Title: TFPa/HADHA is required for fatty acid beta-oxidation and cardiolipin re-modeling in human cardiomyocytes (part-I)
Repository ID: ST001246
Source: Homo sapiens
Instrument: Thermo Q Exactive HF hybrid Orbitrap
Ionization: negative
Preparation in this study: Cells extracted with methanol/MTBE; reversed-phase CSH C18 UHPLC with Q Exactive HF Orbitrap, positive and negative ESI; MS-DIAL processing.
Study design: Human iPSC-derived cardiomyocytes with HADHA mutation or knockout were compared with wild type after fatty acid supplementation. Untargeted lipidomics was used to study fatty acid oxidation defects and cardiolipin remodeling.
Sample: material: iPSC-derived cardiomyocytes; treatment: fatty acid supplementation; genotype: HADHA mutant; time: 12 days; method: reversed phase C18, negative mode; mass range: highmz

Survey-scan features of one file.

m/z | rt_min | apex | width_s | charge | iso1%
1588.118 | 4.59 | 8.1e4 | 2 | 1 | 86
1468.076 | 4.59 | 3.3e4 | 1 | 1 | 64
1386.935 | 4.59 | 2.5e4 | 2 | 1 | 91
1876.872 | 4.59 | 2.2e4 | 0 | 1 | 74
1511.620 | 4.59 | 2.2e4 | 1 | 1 | 59
1527.119 | 4.59 | 3.8e4 | 2 | 1 | 98
1853.397 | 4.60 | 2.3e4 | 2 | 1 | 79
1841.394 | 4.60 | 2.3e4 | 2 | - | -
1404.128 | 4.60 | 4.2e4 | 5 | 1 | 101
1435.612 | 4.60 | 4.0e4 | 4 | 1 | 25
1446.613 | 4.61 | 1.9e5 | 4 | 2 | 215
1532.137 | 4.61 | 1.9e5 | 5 | 1 | 99
1440.107 | 4.61 | 1.6e5 | 5 | - | -
1825.391 | 4.61 | 1.1e5 | 5 | - | -
1837.396 | 4.61 | 8.7e4 | 5 | - | -
1433.604 | 4.61 | 8.0e4 | 5 | 2 | 166
1435.111 | 4.61 | 7.7e4 | 4 | 1 | 24
1600.152 | 4.61 | 5.9e4 | 2 | 1 | 96
1813.395 | 4.61 | 5.8e4 | 5 | 1 | 38
1574.127 | 4.61 | 4.5e4 | 2 | 1 | 66
1439.061 | 4.61 | 4.2e4 | 3 | - | -
1839.892 | 4.61 | 3.9e4 | 2 | 1 | 58
1524.118 | 4.61 | 3.6e4 | 2 | - | -
1474.607 | 4.61 | 3.4e4 | 2 | 1 | 20
1845.406 | 4.61 | 3.4e4 | 5 | - | -
1466.629 | 4.61 | 2.9e4 | 4 | 1 | 34
1845.905 | 4.61 | 2.7e4 | 2 | - | -
1526.132 | 4.61 | 2.6e4 | 3 | - | -
1870.908 | 4.61 | 2.5e4 | 3 | - | -
1579.146 | 4.61 | 2.3e4 | 2 | 1 | 62
1822.905 | 4.61 | 1.9e5 | 4 | 2 | 113
1458.613 | 4.61 | 1.5e5 | 4 | 2 | 183
1319.037 | 4.61 | 7.3e4 | 5 | 1 | 71
1831.411 | 4.61 | 6.5e4 | 4 | - | -
1495.123 | 4.61 | 5.5e4 | 4 | - | -
1485.102 | 4.61 | 3.9e4 | 3 | - | -
1858.422 | 4.61 | 3.7e4 | 4 | - | -
1791.886 | 4.61 | 3.4e4 | 4 | - | -
1333.054 | 4.61 | 3.3e4 | 5 | - | -
1787.911 | 4.61 | 3.2e4 | 4 | - | -
